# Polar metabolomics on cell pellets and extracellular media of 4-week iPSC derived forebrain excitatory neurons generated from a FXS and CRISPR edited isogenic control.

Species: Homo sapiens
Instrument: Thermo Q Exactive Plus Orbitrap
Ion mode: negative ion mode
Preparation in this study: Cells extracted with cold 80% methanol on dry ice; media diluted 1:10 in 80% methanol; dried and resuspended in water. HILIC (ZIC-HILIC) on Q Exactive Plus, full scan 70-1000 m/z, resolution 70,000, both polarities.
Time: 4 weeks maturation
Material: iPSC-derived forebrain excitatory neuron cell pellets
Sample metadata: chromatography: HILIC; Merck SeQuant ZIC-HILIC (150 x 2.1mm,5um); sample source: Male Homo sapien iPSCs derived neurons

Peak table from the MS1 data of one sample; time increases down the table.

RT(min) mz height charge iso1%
3.87 106.036 2.9e5 - -
3.87 147.038 1.2e5 - -
3.92 197.058 3.0e5 - -
3.92 164.057 2.6e5 - -
3.92 154.025 2.1e5 - -
3.92 145.015 2.0e5 - -
3.92 181.072 1.9e5 - -
3.92 129.045 1.9e5 - -
3.92 188.065 1.5e5 - -
3.92 178.081 1.5e5 - -
3.92 143.046 1.2e5 - -
3.92 192.052 1.2e5 - -
3.92 185.070 1.1e5 - -
3.94 110.071 1.7e5 - -
3.94 148.014 1.5e5 - -
3.94 135.970 1.5e5 - -
3.94 103.029 1.5e5 - -
3.94 174.050 1.2e5 - -
3.94 205.109 1.1e5 - -
3.94 107.031 9.8e4 - -
3.96 207.052 1.6e5 - -
3.96 197.046 1.4e5 - -
3.96 310.106 9.3e4 - -
3.99 134.046 4.7e5 - -
3.99 96.976 1.0e5 - -
4.03 121.028 3.9e5 - -
4.03 162.959 1.7e5 - -
4.03 83.013 1.3e5 - -
4.03 185.118 1.2e5 - -
4.03 80.010 9.0e4 - -
4.03 228.932 8.7e4 - -
4.06 103.039 1.6e5 - -
4.06 188.082 1.2e5 - -
4.06 206.046 1.1e5 - -
4.06 82.048 9.7e4 - -
4.06 138.019 9.1e4 - -
4.08 125.054 1.6e5 - -
4.08 201.041 1.5e5 - -
4.08 129.030 1.4e5 - -
4.08 96.019 1.3e5 - -
4.08 221.068 1.3e5 - -
4.08 147.075 1.2e5 - -
4.08 101.034 1.0e5 - -
4.08 248.115 9.3e4 - -
4.08 283.095 9.2e4 - -
4.08 233.068 9.0e4 - -
4.08 256.121 8.8e4 - -
4.08 229.109 8.5e4 - -
4.08 169.061 8.4e4 - -
4.08 127.075 8.1e4 - -
4.11 121.029 4.3e5 - -
4.11 215.010 8.3e4 - -
4.13 134.046 5.5e5 - -
4.15 146.024 1.0e5 - -
4.15 154.086 1.0e5 - -
4.23 223.074 2.4e5 - -
4.23 227.105 2.3e5 - -
4.23 230.068 1.9e5 - -
4.23 257.116 1.8e5 - -
4.23 266.116 1.8e5 - -
4.23 106.036 1.6e5 - -
4.23 208.062 1.1e5 - -
4.23 188.046 9.9e4 - -
4.23 166.025 9.8e4 - -
4.23 204.052 9.4e4 - -
4.23 254.116 8.4e4 - -
4.25 189.004 1.4e5 - -
4.25 103.998 9.5e4 - -
4.28 110.975 6.1e5 - -
4.30 225.089 5.7e5 1 10
4.30 228.089 4.7e5 1 12
4.30 237.089 3.6e5 - -
4.30 239.105 3.3e5 - -
4.30 229.084 2.7e5 1 3
4.30 226.073 2.6e5 1 4
4.30 255.100 2.6e5 - -
4.30 242.105 2.3e5 1 4
4.30 267.100 2.1e5 1 5
4.30 269.116 2.0e5 1 5
4.30 253.085 1.9e5 - -
4.30 244.084 1.9e5 - -
4.30 106.043 1.9e5 - -
4.30 259.120 1.5e5 1 8
4.30 246.100 1.5e5 - -
4.30 176.093 1.3e5 - -
4.30 234.100 1.2e5 - -
4.30 198.042 1.1e5 - -
4.30 257.080 1.1e5 - -
4.30 171.030 1.0e5 - -
4.30 160.087 1.0e5 - -
4.30 308.127 9.1e4 - -
4.30 254.080 8.4e4 - -
4.30 218.112 8.1e4 - -
4.35 110.957 2.5e5 - -
4.35 107.038 1.9e5 - -
4.35 262.068 1.6e5 - -
4.37 146.081 1.9e5 - -
4.37 322.078 1.8e5 1 6
4.37 72.992 1.2e5 - -
4.37 132.029 1.2e5 - -
4.37 83.032 9.9e4 - -
4.37 85.039 9.7e4 - -
4.37 96.032 9.4e4 - -
4.37 158.081 8.2e4 - -
4.42 240.085 3.6e5 - -
4.42 437.215 3.4e5 1 19
4.42 392.069 1.8e5 - -
4.42 281.099 1.7e5 - -
4.42 91.039 1.3e5 - -
4.42 117.055 9.3e4 - -
4.47 243.081 1.4e5 - -
4.49 82.953 4.2e5 - -
4.52 174.041 1.7e5 - -
4.52 186.067 1.6e5 - -
4.52 84.950 1.5e5 - -
4.52 194.057 1.4e5 - -
4.52 175.098 1.3e5 - -
4.52 254.116 1.3e5 - -
4.52 145.059 1.2e5 - -
4.52 103.029 1.2e5 - -
4.52 199.081 1.2e5 - -
4.52 163.051 1.2e5 - -
4.52 240.090 1.2e5 - -
4.52 144.043 1.1e5 - -
4.52 129.045 1.1e5 - -
4.52 241.121 1.1e5 - -
4.52 145.015 1.1e5 - -
4.52 174.030 1.1e5 - -
4.52 202.109 8.8e4 - -
4.52 236.094 8.7e4 - -
4.52 181.072 8.6e4 - -
4.52 140.034 8.3e4 - -
4.52 243.100 3.3e5 - -
4.52 232.084 2.4e5 - -
4.52 264.101 1.8e5 - -
4.52 250.085 1.0e5 - -
4.52 256.096 9.9e4 - -
4.54 76.987 6.5e5 - -
4.54 230.105 3.8e5 - -
4.54 241.084 3.3e5 - -
4.54 229.084 3.0e5 - -
4.54 109.003 3.0e5 - -
4.54 223.074 2.8e5 - -
4.54 100.998 2.8e5 - -
4.54 224.094 2.8e5 - -
4.54 106.044 2.7e5 - -
4.54 230.068 2.5e5 - -
4.54 84.019 2.5e5 - -
4.54 251.105 2.5e5 - -
4.54 181.050 2.2e5 - -
4.54 220.084 2.2e5 - -
4.54 179.093 2.2e5 - -
4.54 141.020 2.0e5 - -
4.54 186.041 1.9e5 - -
4.54 221.068 1.8e5 - -
4.54 188.082 1.7e5 - -
4.54 195.067 1.7e5 - -
4.54 197.058 1.6e5 - -
4.54 282.111 1.6e5 - -
4.54 246.100 1.6e5 - -
4.54 238.085 1.5e5 - -
4.54 148.070 1.4e5 - -
4.54 258.100 1.4e5 - -
4.54 257.080 1.4e5 - -
4.54 253.121 1.4e5 - -
4.54 176.093 1.4e5 - -
4.54 171.031 1.4e5 - -
4.54 208.062 1.4e5 - -
4.54 85.039 1.4e5 - -
4.54 215.105 1.4e5 - -
4.54 273.111 1.4e5 - -
4.54 175.025 1.3e5 - -
4.54 242.068 1.3e5 - -
4.54 215.057 1.3e5 - -
4.54 93.028 1.3e5 - -
4.54 254.105 1.3e5 - -
4.54 268.096 1.2e5 - -
4.54 127.014 1.2e5 - -
4.54 160.087 1.2e5 - -
4.54 189.089 1.2e5 - -
4.54 217.109 1.2e5 - -
4.54 226.085 1.1e5 - -
4.54 145.040 1.1e5 - -
4.54 259.095 1.1e5 - -
4.54 251.069 1.1e5 - -
4.54 207.052 1.1e5 - -
4.54 167.045 1.1e5 - -
4.54 192.041 1.1e5 - -
4.54 143.082 1.1e5 - -
4.54 198.042 1.1e5 - -
4.54 148.087 1.0e5 - -
4.54 205.109 1.0e5 - -
4.54 204.077 1.0e5 - -
4.54 134.059 1.0e5 - -
4.54 242.116 1.0e5 - -
4.54 235.083 9.9e4 - -
4.54 308.127 9.7e4 - -
4.54 245.079 9.4e4 - -
4.54 138.019 8.7e4 - -
4.54 174.086 8.4e4 - -
